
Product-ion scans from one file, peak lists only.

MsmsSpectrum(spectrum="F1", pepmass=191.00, mzs=np.array([141.0000,84.0000]), intensities=np.array([100,7]))
